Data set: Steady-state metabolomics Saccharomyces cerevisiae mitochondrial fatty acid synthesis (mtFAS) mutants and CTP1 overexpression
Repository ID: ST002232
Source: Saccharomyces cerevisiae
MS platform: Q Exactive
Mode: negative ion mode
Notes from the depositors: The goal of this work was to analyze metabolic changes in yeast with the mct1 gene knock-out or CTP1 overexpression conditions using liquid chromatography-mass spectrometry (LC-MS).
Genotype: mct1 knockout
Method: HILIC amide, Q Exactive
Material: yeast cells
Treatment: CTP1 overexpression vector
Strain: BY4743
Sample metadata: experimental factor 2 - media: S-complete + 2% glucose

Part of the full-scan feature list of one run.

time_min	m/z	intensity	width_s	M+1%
1.09	96.960	1.1e8	2	-
1.09	259.839	1.0e8	1	-
1.09	134.895	4.8e7	1	1
1.09	179.883	3.6e7	1	-
1.11	106.041	3.0e8	2	-
1.11	91.030	3.6e7	2	-
1.13	96.960	5.2e7	2	-
1.16	83.025	3.2e7	1	4
1.16	96.960	4.6e7	2	-
1.16	132.057	4.0e7	3	-
1.16	91.030	3.7e7	2	6
1.16	120.057	3.5e7	3	-
1.16	109.041	2.9e7	4	-
1.19	96.960	4.5e7	4	-
1.23	83.025	3.1e7	2	-
1.23	90.010	2.6e7	1	-
1.26	96.960	3.9e7	2	-
1.30	96.960	4.0e7	3	-
1.32	134.895	2.8e7	1	-
1.34	106.041	5.5e8	2	5
1.34	130.041	5.6e7	2	8
1.34	131.037	5.6e7	2	8
1.34	145.052	5.5e7	2	8
1.34	107.037	5.4e7	2	5
1.34	157.052	4.7e7	2	-
1.34	120.057	4.1e7	4	7
1.34	118.041	3.8e7	2	8
1.34	132.057	3.8e7	4	7
1.34	171.068	3.4e7	4	-
1.34	121.052	3.3e7	2	6
1.34	83.025	3.3e7	1	4
1.34	91.030	2.9e7	7	-
1.34	159.068	2.6e7	4	9
1.34	172.063	2.8e7	2	-
1.37	106.041	6.2e8	1	-
1.37	83.025	3.8e7	2	-
1.37	90.010	2.8e7	1	-
1.43	131.037	4.7e7	2	-
1.43	107.037	4.7e7	2	4
1.43	83.025	4.0e7	2	-
1.46	473.282	1.2e8	4	-
1.46	293.179	3.9e7	4	-
1.48	265.148	1.3e8	4	-
1.48	275.094	5.3e7	1	12
1.48	474.286	3.9e7	4	18
1.49	325.184	1.3e8	4	20
1.49	311.169	9.2e7	5	18
1.49	339.200	5.8e7	4	22
1.50	131.037	5.2e7	3	-
1.55	250.145	2.8e7	1	17
1.57	107.037	6.3e7	2	5
1.57	83.025	4.3e7	2	-
1.57	90.010	2.9e7	1	-
1.64	107.037	3.6e7	4	-
1.64	91.030	2.7e7	4	-
1.64	109.041	2.6e7	4	-
1.67	83.025	4.3e7	1	3
1.72	431.139	3.7e7	3	22
1.74	695.312	3.8e7	4	41
1.78	205.160	5.7e8	2	15
1.78	291.196	9.6e7	2	20
1.78	233.155	4.7e7	3	16
1.78	284.267	3.9e7	3	10
1.78	655.422	3.8e7	4	42
1.79	83.025	3.1e7	2	-
1.80	281.248	8.8e8	3	20
1.80	283.264	2.1e8	3	-
1.80	247.170	3.0e7	3	16
1.82	107.037	4.2e7	4	4
1.82	131.036	3.5e7	2	-
1.83	255.233	1.1e9	4	17
1.83	374.244	7.6e7	3	19
1.86	223.028	1.2e8	4	-
1.86	239.060	4.3e7	4	-
1.87	253.217	3.4e9	4	18
1.88	310.098	1.2e8	4	22
1.89	667.422	1.5e8	3	44
1.89	313.238	5.6e7	3	22
1.89	413.197	5.0e7	7	24
1.89	669.437	4.7e7	4	44
1.89	456.203	4.5e7	6	28
1.90	473.218	2.2e8	6	29
1.90	227.202	1.3e8	3	-
1.90	297.243	1.1e8	4	20
1.90	459.202	6.3e7	6	25
1.90	277.181	5.5e7	4	18
1.90	447.134	5.2e7	4	17
1.90	271.228	3.5e7	4	18
1.90	225.186	3.1e7	4	21
1.94	449.150	1.3e8	5	20
1.94	428.184	4.9e7	4	36
1.94	445.200	3.9e7	4	25
1.95	96.960	5.3e7	6	-
1.95	199.170	2.1e8	3	13
1.95	236.105	3.0e7	3	16
1.96	269.212	9.9e7	4	17
1.96	293.176	7.3e7	3	17
1.96	282.103	6.6e7	3	21
1.98	299.259	1.7e8	4	19
1.98	144.046	6.7e7	4	9
2.00	171.139	2.7e8	4	-
2.00	274.075	5.5e7	4	-
2.01	130.041	4.7e7	2	-
2.01	131.037	4.6e7	2	-
2.01	145.052	3.8e7	2	8
2.01	157.052	3.3e7	2	8
2.01	121.052	3.0e7	3	6
2.01	118.041	2.9e7	4	-
2.01	172.143	3.0e7	4	5
2.02	287.223	3.1e7	4	18
2.03	271.228	4.3e8	3	17
2.03	354.088	1.1e8	3	22
2.04	157.124	3.1e7	3	11
2.06	143.108	1.4e8	3	8
2.07	149.061	4.0e7	4	10
2.07	106.041	4.2e8	2	-
2.07	83.025	3.5e7	1	-
2.11	725.425	2.7e7	3	37
2.21	478.294	8.4e7	13	-
2.21	580.362	4.1e7	4	-
2.23	563.346	3.2e7	5	-
2.23	163.061	5.9e7	13	7
2.29	535.315	1.1e8	8	28
2.32	297.134	2.9e8	12	16
2.32	552.331	1.7e8	6	29
2.32	450.262	9.9e7	8	25
2.32	538.315	6.7e7	7	27
2.39	83.025	2.7e7	2	-
2.40	106.041	3.6e8	3	-
2.44	83.025	5.2e7	1	-
2.44	130.041	4.0e7	8	7
2.46	106.043	4.9e7	2	-
2.48	131.037	6.6e7	4	6
2.55	107.037	1.3e8	2	-
2.55	83.025	8.3e7	2	4
2.55	121.052	5.3e7	4	-
2.55	130.041	4.4e7	4	-
2.55	120.057	3.3e7	11	7
2.55	90.010	2.9e7	1	-
2.61	106.041	4.6e8	2	-
2.64	106.041	6.8e8	1	-
2.67	107.037	1.5e8	3	4
2.67	131.037	9.5e7	4	7
2.67	145.052	6.9e7	4	7
2.67	121.052	5.4e7	8	5
2.67	118.041	5.0e7	4	8
2.67	107.045	4.6e7	6	2
2.67	172.063	3.7e7	4	8
2.67	157.052	3.6e7	6	8
2.67	90.010	2.8e7	5	5
2.67	83.025	7.8e7	2	-
2.69	354.088	2.7e7	3	23
2.70	83.025	6.4e7	4	-
2.75	87.009	2.8e7	3	-
2.77	297.134	5.7e8	6	17
2.77	163.061	1.5e8	3	6
2.77	273.089	3.6e7	3	17
2.77	333.111	3.4e7	2	-
2.79	118.041	2.6e7	2	-
2.85	83.025	3.3e7	2	-
2.89	106.041	5.2e8	2	-
2.89	83.025	4.6e7	2	-
2.95	83.025	3.6e7	4	-
3.03	106.041	5.3e8	1	-
3.10	131.037	4.0e7	1	6
3.10	107.037	4.5e7	1	5
3.10	83.025	3.9e7	2	4
3.10	118.041	3.0e7	1	-
3.10	121.052	2.7e7	2	-
3.18	83.025	2.9e7	1	-
3.24	134.047	2.8e8	8	5
3.24	296.082	8.8e7	7	12
3.33	130.041	3.8e7	2	-
3.34	83.025	3.2e7	2	4
3.38	106.041	2.8e8	2	-
3.38	83.025	3.0e7	2	-
3.43	130.041	4.7e7	1	7
3.43	83.025	3.9e7	1	-
3.43	107.037	3.6e7	1	-
3.43	145.052	3.5e7	1	7
3.43	132.057	3.5e7	3	-
3.43	120.057	3.4e7	2	7
3.43	131.037	3.4e7	1	5
3.43	121.052	2.8e7	1	5
3.43	157.052	2.7e7	1	8
3.43	171.068	2.6e7	1	9
3.43	118.041	2.6e7	1	7
3.47	130.041	4.2e7	1	-
3.47	83.025	3.5e7	1	4
3.47	107.037	3.0e7	1	5
3.47	131.037	3.0e7	1	6
3.47	121.052	2.6e7	1	-
3.53	106.041	3.4e8	1	-
3.55	83.025	3.5e7	1	4
3.55	131.037	3.5e7	2	7
3.55	145.052	3.5e7	2	8
3.55	107.037	3.4e7	2	-
3.55	130.041	3.3e7	2	-
3.56	83.025	3.5e7	2	-
3.60	106.041	4.3e8	4	-
